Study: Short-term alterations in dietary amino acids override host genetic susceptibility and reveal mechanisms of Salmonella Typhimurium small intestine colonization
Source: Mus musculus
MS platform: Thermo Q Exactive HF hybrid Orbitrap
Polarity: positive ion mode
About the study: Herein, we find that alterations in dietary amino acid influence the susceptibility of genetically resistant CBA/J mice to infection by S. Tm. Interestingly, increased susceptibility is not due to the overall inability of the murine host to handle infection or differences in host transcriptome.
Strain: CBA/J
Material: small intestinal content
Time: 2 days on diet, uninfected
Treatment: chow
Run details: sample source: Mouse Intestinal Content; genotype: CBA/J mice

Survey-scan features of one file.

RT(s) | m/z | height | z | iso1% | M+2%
1159 | 74.0964 | 3.2e6 | - | - | -
1160 | 74.0964 | 3.2e6 | - | - | -
1160 | 118.0862 | 8.1e5 | - | - | -
1161 | 494.8116 | 4.8e5 | 1 | 11 | -
1161 | 74.0964 | 3.3e6 | - | - | -
1161 | 162.0761 | 5.0e5 | - | - | -
1162 | 74.0964 | 3.3e6 | - | - | -
1164 | 162.0761 | 5.0e5 | - | - | -
1165 | 74.0964 | 3.1e6 | - | - | -
1165 | 118.0862 | 8.7e5 | - | - | -
1165 | 74.0964 | 3.1e6 | - | - | -
1167 | 74.0964 | 3.1e6 | - | - | -
1168 | 74.0964 | 3.2e6 | - | - | -
1168 | 162.0761 | 5.1e5 | - | - | -
1168 | 494.8116 | 5.5e5 | - | - | -
1169 | 74.0964 | 3.2e6 | - | - | -
1169 | 74.0964 | 3.0e6 | - | - | -
1171 | 74.0964 | 3.2e6 | - | - | -
1171 | 162.0761 | 5.0e5 | - | - | -
1171 | 118.0862 | 8.3e5 | - | - | -
1171 | 74.0964 | 3.3e6 | - | - | -
1173 | 494.8116 | 6.3e5 | 1 | 13 | -
1176 | 74.0964 | 3.3e6 | - | - | -
1176 | 494.8115 | 6.2e5 | 1 | 12 | -
1176 | 162.0761 | 5.0e5 | - | - | -
1177 | 74.0964 | 3.4e6 | - | - | -
1178 | 162.0761 | 4.9e5 | - | - | -
1181 | 118.0862 | 7.9e5 | - | - | -
1182 | 494.8115 | 6.2e5 | 1 | 11 | -
1182 | 74.0964 | 3.5e6 | - | - | -
1182 | 74.0964 | 3.4e6 | - | - | -
1182 | 118.0861 | 8.4e5 | - | - | -
1184 | 74.0964 | 3.4e6 | - | - | -
1184 | 118.0862 | 7.4e5 | - | - | -
1184 | 494.8115 | 6.3e5 | - | - | -
1184 | 162.0761 | 5.1e5 | - | - | -
1185 | 74.0964 | 3.3e6 | - | - | -
1185 | 118.0862 | 8.2e5 | - | - | -
1187 | 118.0862 | 7.9e5 | - | - | -
1187 | 494.8116 | 6.1e5 | 1 | 12 | -
1187 | 74.0964 | 3.2e6 | - | - | -
1188 | 74.0964 | 3.3e6 | - | - | -
1188 | 162.0761 | 4.9e5 | - | - | -
1188 | 74.0964 | 3.2e6 | - | - | -
1188 | 118.0862 | 8.1e5 | - | - | -
1189 | 118.0862 | 8.2e5 | - | - | -
1190 | 494.8116 | 6.4e5 | 1 | 12 | -
1190 | 162.0761 | 5.1e5 | - | - | -
1190 | 74.0964 | 3.3e6 | - | - | -
1192 | 74.0964 | 3.4e6 | - | - | -
1193 | 494.8114 | 5.9e5 | 1 | 13 | -
1194 | 118.0862 | 7.8e5 | - | - | -
1194 | 162.0761 | 4.8e5 | - | - | -
1195 | 74.0964 | 3.3e6 | - | - | -
1195 | 118.0861 | 8.5e5 | - | - | -
1196 | 74.0963 | 3.2e6 | - | - | -
1196 | 162.0761 | 5.0e5 | - | - | -
1196 | 494.8113 | 6.2e5 | 1 | 11 | -
1196 | 74.0964 | 3.3e6 | - | - | -
1197 | 74.0964 | 3.3e6 | - | - | -
1198 | 494.8114 | 5.4e5 | 1 | 12 | -
1198 | 162.0761 | 4.9e5 | - | - | -
1200 | 74.0964 | 3.3e6 | - | - | -
1200 | 162.0761 | 4.9e5 | - | - | -
1200 | 74.0964 | 3.2e6 | - | - | -
1202 | 74.0964 | 3.2e6 | - | - | -
1202 | 494.8114 | 6.3e5 | 1 | 11 | -
1202 | 118.0861 | 8.2e5 | - | - | -
1203 | 74.0964 | 3.2e6 | - | - | -
1203 | 118.0862 | 7.4e5 | - | - | -
1203 | 162.0761 | 4.8e5 | - | - | -
1204 | 74.0964 | 3.2e6 | - | - | -
1204 | 74.0964 | 3.3e6 | 1 | 0 | -
1205 | 162.0761 | 4.8e5 | - | - | -
1206 | 74.0964 | 3.4e6 | - | - | -
1206 | 118.0862 | 8.0e5 | - | - | -
1206 | 494.8114 | 6.1e5 | 1 | 12 | 2
1207 | 74.0963 | 3.5e6 | - | - | -
1208 | 74.0964 | 3.2e6 | - | - | -
1209 | 74.0964 | 3.2e6 | - | - | -
1210 | 74.0964 | 3.2e6 | - | - | -
1210 | 494.8114 | 5.6e5 | 1 | 12 | -
1210 | 74.0963 | 3.4e6 | - | - | -
1210 | 162.0761 | 4.8e5 | - | - | -
1211 | 118.0862 | 7.8e5 | - | - | -
1211 | 74.0963 | 3.4e6 | - | - | -
1213 | 74.0964 | 3.2e6 | 1 | 5 | -
1213 | 494.8113 | 6.9e5 | 1 | 12 | -
1214 | 74.0964 | 3.1e6 | - | - | -
1215 | 74.0964 | 3.2e6 | - | - | -
1216 | 74.0964 | 3.4e6 | - | - | -
1217 | 118.0862 | 7.8e5 | - | - | -
1217 | 74.0964 | 3.4e6 | - | - | -
1218 | 494.8114 | 6.6e5 | 1 | 11 | -
1218 | 162.0761 | 4.9e5 | - | - | -
1218 | 118.0862 | 8.0e5 | - | - | -
1221 | 74.0964 | 3.5e6 | - | - | -
1222 | 74.0964 | 3.1e6 | - | - | -
1223 | 74.0964 | 3.3e6 | - | - | -
1224 | 162.0761 | 4.8e5 | - | - | -
1224 | 494.8114 | 7.1e5 | 1 | 11 | -
1225 | 74.0964 | 3.6e6 | - | - | -
1225 | 118.0861 | 8.0e5 | - | - | -
1225 | 162.0761 | 4.6e5 | - | - | -
1226 | 74.0964 | 3.3e6 | - | - | -
1227 | 162.0761 | 4.7e5 | - | - | -
1227 | 74.0964 | 3.3e6 | - | - | -
1228 | 494.8114 | 4.8e5 | 1 | 11 | -
1229 | 74.0964 | 3.1e6 | - | - | -
1229 | 162.0761 | 4.8e5 | - | - | -
1230 | 74.0964 | 3.1e6 | - | - | -
1230 | 162.0761 | 4.7e5 | - | - | -
1231 | 162.0761 | 4.8e5 | - | - | -
1232 | 494.8115 | 6.9e5 | 1 | 14 | -
1232 | 74.0964 | 3.2e6 | - | - | -
1233 | 74.0964 | 3.2e6 | - | - | -
1234 | 74.0964 | 3.4e6 | - | - | -
1235 | 74.0964 | 3.2e6 | - | - | -
1236 | 118.0862 | 7.5e5 | - | - | -
1236 | 494.8116 | 7.0e5 | 1 | 12 | -
1237 | 74.0964 | 3.4e6 | - | - | -
1239 | 118.0862 | 7.9e5 | - | - | -
1239 | 162.0761 | 4.9e5 | - | - | -
1240 | 494.8116 | 5.8e5 | 1 | 12 | -
1240 | 74.0964 | 3.5e6 | - | - | -
1240 | 118.0862 | 7.9e5 | - | - | -
1243 | 74.0964 | 3.3e6 | - | - | -
1243 | 118.0862 | 7.8e5 | - | - | -
1244 | 74.0964 | 3.1e6 | - | - | -
1245 | 74.0964 | 3.1e6 | - | - | -
1246 | 74.0964 | 3.5e6 | - | - | -
1246 | 118.0862 | 7.9e5 | - | - | -
1247 | 494.8116 | 6.3e5 | 1 | 12 | -
1247 | 74.0964 | 3.4e6 | - | - | -
1248 | 74.0964 | 3.3e6 | - | - | -
1249 | 162.0762 | 4.8e5 | - | - | -
1250 | 74.0964 | 3.5e6 | - | - | -
1250 | 494.8115 | 4.9e5 | 1 | 11 | -
1251 | 74.0964 | 3.5e6 | - | - | -
1251 | 118.0862 | 7.9e5 | - | - | -
1252 | 74.0964 | 3.4e6 | - | - | -
1252 | 162.0761 | 4.7e5 | - | - | -
1253 | 74.0964 | 3.5e6 | - | - | -
1253 | 118.0861 | 8.0e5 | - | - | -
1254 | 162.0761 | 4.7e5 | - | - | -
1255 | 494.8116 | 6.2e5 | 1 | 12 | -
1255 | 74.0964 | 3.2e6 | - | - | -
1255 | 118.0862 | 7.6e5 | - | - | -
1256 | 74.0964 | 3.3e6 | - | - | -
1256 | 162.0761 | 4.6e5 | - | - | -
1256 | 74.0964 | 3.5e6 | - | - | -
1257 | 118.0861 | 7.6e5 | - | - | -
1257 | 74.0964 | 3.3e6 | - | - | -
1258 | 74.0964 | 3.4e6 | - | - | -
1259 | 118.0862 | 7.8e5 | - | - | -
1259 | 494.8117 | 6.5e5 | 1 | 12 | -
1260 | 74.0964 | 3.4e6 | - | - | -
1261 | 162.0761 | 4.8e5 | - | - | -
1261 | 118.0862 | 7.9e5 | - | - | -
1262 | 74.0964 | 3.3e6 | - | - | -
1263 | 494.8116 | 4.9e5 | 1 | 11 | -
1263 | 74.0964 | 3.2e6 | - | - | -
1264 | 74.0964 | 3.4e6 | - | - | -
1264 | 118.0862 | 7.8e5 | - | - | -
1265 | 118.0862 | 7.9e5 | - | - | -
1265 | 74.0964 | 3.4e6 | - | - | -
1266 | 494.8115 | 5.4e5 | 1 | 12 | -
1266 | 74.0964 | 3.4e6 | - | - | -
1266 | 162.0761 | 4.6e5 | - | - | -
1268 | 74.0964 | 3.3e6 | - | - | -
1270 | 494.8115 | 8.8e5 | 1 | 11 | -
1270 | 74.0964 | 3.5e6 | - | - | -
1271 | 74.0964 | 3.4e6 | - | - | -
1271 | 118.0861 | 7.7e5 | - | - | -
1272 | 74.0964 | 3.4e6 | - | - | -
1273 | 118.0861 | 7.4e5 | - | - | -
1274 | 74.0964 | 3.4e6 | - | - | -
1274 | 494.8115 | 6.7e5 | 1 | 12 | 3
1276 | 74.0964 | 3.3e6 | - | - | -
1277 | 162.0761 | 4.7e5 | - | - | -
1277 | 74.0964 | 3.4e6 | - | - | -
1278 | 74.0964 | 3.4e6 | - | - | -
1279 | 118.0861 | 7.2e5 | - | - | -
1279 | 494.8116 | 8.2e5 | 1 | 11 | -
1279 | 74.0964 | 3.5e6 | - | - | -
1279 | 118.0862 | 7.9e5 | - | - | -
1279 | 162.0761 | 4.7e5 | - | - | -
1282 | 74.0964 | 3.2e6 | - | - | -
1282 | 118.0861 | 7.6e5 | - | - | -
1282 | 162.0761 | 4.6e5 | - | - | -
1283 | 74.0964 | 3.4e6 | - | - | -
1284 | 74.0964 | 3.5e6 | - | - | -
1284 | 162.0761 | 4.7e5 | - | - | -
1284 | 74.0964 | 3.4e6 | - | - | -
1285 | 74.0964 | 3.4e6 | - | - | -
1287 | 74.0964 | 3.5e6 | - | - | -
1287 | 162.0761 | 4.6e5 | - | - | -
1288 | 118.0862 | 7.3e5 | - | - | -
1289 | 494.8116 | 6.3e5 | 1 | 13 | -
1290 | 74.0964 | 3.5e6 | 1 | 5 | -
1290 | 118.0862 | 7.6e5 | - | - | -
1291 | 74.0964 | 3.4e6 | - | - | -
1292 | 74.0964 | 3.5e6 | - | - | -
1293 | 74.0964 | 3.4e6 | - | - | -
1293 | 494.8116 | 5.1e5 | 1 | 11 | -
1294 | 74.0964 | 3.5e6 | - | - | -
1296 | 74.0964 | 3.4e6 | - | - | -
1296 | 74.0964 | 3.5e6 | - | - | -
1297 | 118.0862 | 7.4e5 | - | - | -
1297 | 494.8116 | 5.5e5 | 1 | 11 | -
1297 | 74.0964 | 3.4e6 | - | - | -
1298 | 118.0862 | 7.0e5 | - | - | -
1299 | 74.0964 | 3.4e6 | 1 | 0 | -
1299 | 162.0761 | 4.7e5 | - | - | -
1299 | 74.0964 | 3.5e6 | - | - | -
1300 | 74.0964 | 3.6e6 | - | - | -
1301 | 74.0964 | 3.6e6 | - | - | -
1301 | 494.8115 | 5.3e5 | 1 | 13 | -
1301 | 118.0862 | 7.5e5 | - | - | -
1302 | 74.0964 | 3.6e6 | - | - | -
1304 | 74.0964 | 3.5e6 | - | - | -
1305 | 74.0964 | 3.5e6 | - | - | -
1306 | 494.8116 | 5.0e5 | 1 | 11 | -
1306 | 162.0761 | 4.7e5 | - | - | -
1306 | 74.0964 | 3.4e6 | - | - | -
1307 | 74.0964 | 3.4e6 | - | - | -
1307 | 118.0862 | 7.2e5 | - | - | -
1309 | 118.0861 | 7.4e5 | - | - | -
1309 | 162.0761 | 4.6e5 | - | - | -
1310 | 74.0964 | 3.3e6 | - | - | -
1311 | 118.0861 | 7.2e5 | - | - | -
1311 | 118.0862 | 7.3e5 | - | - | -
1311 | 494.8116 | 5.8e5 | 1 | 13 | -
1312 | 74.0964 | 3.3e6 | - | - | -
1313 | 74.0964 | 3.3e6 | - | - | -
1313 | 118.0862 | 7.4e5 | - | - | -
1315 | 74.0964 | 3.3e6 | - | - | -
1315 | 74.0964 | 3.3e6 | - | - | -
1315 | 118.0862 | 7.2e5 | - | - | -
1316 | 494.8117 | 7.7e5 | 1 | 11 | -
1316 | 74.0964 | 3.3e6 | - | - | -
1317 | 118.0862 | 7.2e5 | - | - | -
1318 | 74.0964 | 3.3e6 | - | - | -
1318 | 118.0862 | 7.4e5 | - | - | -
1320 | 74.0964 | 3.3e6 | - | - | -
1320 | 494.8116 | 4.8e5 | 1 | 13 | -
1321 | 74.0964 | 3.4e6 | - | - | -
1321 | 74.0964 | 3.3e6 | - | - | -
1322 | 74.0964 | 3.3e6 | - | - | -
1323 | 494.8116 | 6.1e5 | 1 | 11 | -
1323 | 74.0964 | 3.5e6 | - | - | -
1324 | 118.0862 | 7.6e5 | - | - | -
1324 | 74.0964 | 3.3e6 | - | - | -
1324 | 118.0862 | 7.0e5 | - | - | -
1325 | 74.0964 | 3.2e6 | - | - | -
1325 | 74.0964 | 3.2e6 | - | - | -
1326 | 118.0862 | 7.2e5 | - | - | -
1327 | 74.0964 | 3.3e6 | - | - | -
1328 | 494.8116 | 5.4e5 | 1 | 13 | 3
1328 | 118.0862 | 7.0e5 | - | - | -
1329 | 74.0964 | 3.3e6 | - | - | -
1329 | 74.0964 | 3.2e6 | - | - | -
1330 | 118.0862 | 7.2e5 | - | - | -
1331 | 74.0964 | 3.4e6 | - | - | -
1332 | 118.0861 | 7.4e5 | - | - | -
1333 | 74.0964 | 3.5e6 | - | - | -
1333 | 118.0862 | 7.4e5 | - | - | -
1334 | 494.8115 | 7.9e5 | 1 | 11 | -
1334 | 74.0964 | 3.4e6 | - | - | -
1335 | 74.0964 | 3.2e6 | - | - | -
1336 | 74.0964 | 3.2e6 | - | - | -
1337 | 74.0964 | 3.3e6 | - | - | -
1338 | 494.8115 | 6.1e5 | 1 | 13 | -
1339 | 118.0861 | 7.2e5 | - | - | -
1339 | 74.0964 | 3.2e6 | - | - | -
1340 | 74.0964 | 3.4e6 | - | - | -
1340 | 74.0964 | 3.2e6 | - | - | -
1341 | 74.0964 | 3.4e6 | 1 | 5 | -
1342 | 74.0964 | 3.3e6 | - | - | -
1343 | 494.8116 | 7.2e5 | 1 | 11 | -
1344 | 74.0964 | 3.5e6 | - | - | -
1344 | 118.0862 | 7.0e5 | - | - | -
1346 | 118.0861 | 7.0e5 | - | - | -
1346 | 118.0862 | 6.7e5 | - | - | -
1347 | 74.0964 | 3.3e6 | - | - | -
1347 | 494.8115 | 6.5e5 | 1 | 10 | -
1348 | 74.0964 | 3.4e6 | - | - | -
1349 | 118.0861 | 7.2e5 | - | - | -
1349 | 74.0964 | 3.4e6 | - | - | -
1351 | 494.8115 | 5.9e5 | 1 | 11 | -
1353 | 74.0964 | 3.5e6 | - | - | -
1354 | 118.0862 | 6.9e5 | - | - | -
1355 | 74.0964 | 3.4e6 | - | - | -
1356 | 74.0964 | 3.5e6 | - | - | -
1357 | 494.8116 | 5.9e5 | 1 | 12 | -
1358 | 118.0862 | 7.3e5 | - | - | -
1358 | 74.0964 | 3.5e6 | - | - | -
1360 | 74.0964 | 3.5e6 | - | - | -
1360 | 118.0862 | 7.0e5 | - | - | -
1361 | 74.0964 | 3.5e6 | - | - | -
1362 | 74.0964 | 3.7e6 | - | - | -
1362 | 494.8116 | 6.6e5 | 1 | 13 | -
1363 | 74.0964 | 3.6e6 | - | - | -
1364 | 74.0964 | 3.6e6 | - | - | -
1364 | 74.0964 | 3.6e6 | - | - | -
1365 | 74.0964 | 3.5e6 | - | - | -
1367 | 494.8117 | 6.8e5 | 1 | 12 | -
1368 | 118.0862 | 7.4e5 | - | - | -
1370 | 494.8116 | 6.0e5 | 1 | 11 | -
1371 | 74.0964 | 3.8e6 | - | - | -
1373 | 74.0964 | 3.6e6 | - | - | -
1374 | 494.8115 | 8.1e5 | - | - | -
1374 | 74.0964 | 3.6e6 | - | - | -
1375 | 74.0964 | 3.7e6 | - | - | -
1376 | 118.0862 | 6.6e5 | - | - | -
1377 | 494.8117 | 7.5e5 | - | - | -
1378 | 118.0862 | 6.6e5 | - | - | -
1379 | 118.0862 | 7.0e5 | - | - | -
1381 | 494.8116 | 5.8e5 | - | - | -
1382 | 74.0964 | 3.7e6 | - | - | -
1382 | 74.0964 | 3.8e6 | - | - | -
1382 | 118.0862 | 6.7e5 | - | - | -
1383 | 74.0964 | 3.8e6 | - | - | -
1383 | 118.0862 | 7.1e5 | - | - | -
1384 | 74.0964 | 3.8e6 | - | - | -
1385 | 494.8116 | 7.2e5 | - | - | -
1386 | 74.0964 | 3.7e6 | - | - | -
1388 | 74.0964 | 3.9e6 | - | - | -
1388 | 118.0862 | 6.7e5 | - | - | -
1388 | 74.0964 | 3.8e6 | - | - | -
1389 | 494.8116 | 5.9e5 | 1 | 13 | -
1390 | 118.0862 | 6.8e5 | - | - | -
1391 | 118.0862 | 6.7e5 | - | - | -
1394 | 494.8116 | 6.5e5 | - | - | -
1395 | 74.0964 | 3.6e6 | - | - | -
1395 | 118.0862 | 6.8e5 | - | - | -
1396 | 74.0964 | 3.6e6 | - | - | -
1396 | 118.0862 | 6.7e5 | - | - | -
1398 | 494.8116 | 7.3e5 | 1 | 12 | -
1399 | 74.0964 | 3.5e6 | 1 | 0 | -
1401 | 74.0964 | 3.4e6 | - | - | -
1401 | 74.0964 | 3.4e6 | - | - | -
1401 | 494.8116 | 5.4e5 | - | - | -
1402 | 74.0964 | 3.6e6 | - | - | -
1402 | 118.0862 | 6.8e5 | - | - | -
1403 | 74.0964 | 3.4e6 | - | - | -
1403 | 118.0861 | 6.3e5 | - | - | -
1406 | 494.8116 | 6.2e5 | - | - | -
1406 | 74.0964 | 3.5e6 | - | - | -
1408 | 74.0964 | 3.5e6 | - | - | -
1408 | 74.0964 | 3.2e6 | - | - | -
1410 | 74.0964 | 3.5e6 | - | - | -
1410 | 494.8116 | 6.9e5 | - | - | -
1411 | 118.0861 | 6.4e5 | - | - | -
1411 | 74.0964 | 3.6e6 | - | - | -
1413 | 118.0862 | 6.3e5 | - | - | -
1413 | 74.0964 | 3.5e6 | - | - | -
1414 | 494.8115 | 5.1e5 | - | - | -
1416 | 74.0964 | 3.6e6 | - | - | -
1416 | 118.0861 | 6.5e5 | - | - | -
1417 | 74.0964 | 3.7e6 | - | - | -
1418 | 494.8116 | 5.4e5 | - | - | -
1419 | 74.0964 | 3.7e6 | - | - | -
1420 | 118.0861 | 6.7e5 | - | - | -
1420 | 74.0963 | 3.5e6 | - | - | -
1420 | 74.0964 | 3.5e6 | - | - | -
1421 | 494.8115 | 6.0e5 | 1 | 12 | -
1421 | 118.0862 | 6.7e5 | - | - | -
1425 | 74.0964 | 3.8e6 | - | - | -
1425 | 494.8116 | 4.8e5 | - | - | -
1427 | 118.0862 | 6.2e5 | - | - | -
1427 | 74.0964 | 3.7e6 | - | - | -
1428 | 118.0861 | 6.7e5 | - | - | -
1429 | 494.8116 | 5.8e5 | 1 | 13 | -
1429 | 74.0964 | 3.7e6 | - | - | -
1431 | 74.0964 | 3.7e6 | - | - | -
1431 | 118.0861 | 6.4e5 | - | - | -
1433 | 74.0964 | 3.7e6 | - | - | -
1433 | 494.8114 | 7.0e5 | - | - | -
1434 | 74.0963 | 3.8e6 | - | - | -
1435 | 118.0861 | 6.4e5 | - | - | -
1436 | 74.0964 | 3.9e6 | - | - | -
1437 | 494.8115 | 5.9e5 | - | - | -
1442 | 494.8115 | 9.6e5 | - | - | -
1443 | 74.0964 | 3.8e6 | - | - | -
1443 | 118.0861 | 6.3e5 | - | - | -
1446 | 118.0861 | 6.3e5 | - | - | -
1446 | 102.1278 | 4.6e5 | - | - | -
1447 | 494.8114 | 7.1e5 | - | - | -
1451 | 118.0861 | 6.2e5 | - | - | -
1453 | 118.0861 | 6.3e5 | - | - | -
1453 | 494.8114 | 5.9e5 | - | - | -
1455 | 74.0964 | 3.8e6 | - | - | -
1456 | 74.0963 | 3.7e6 | - | - | -
1456 | 74.0964 | 3.7e6 | - | - | -
1457 | 74.0964 | 3.8e6 | - | - | -
1458 | 494.8115 | 8.5e5 | - | - | -
1458 | 118.0862 | 6.0e5 | - | - | -
1460 | 74.0964 | 3.8e6 | - | - | -
1462 | 74.0964 | 3.6e6 | - | - | -
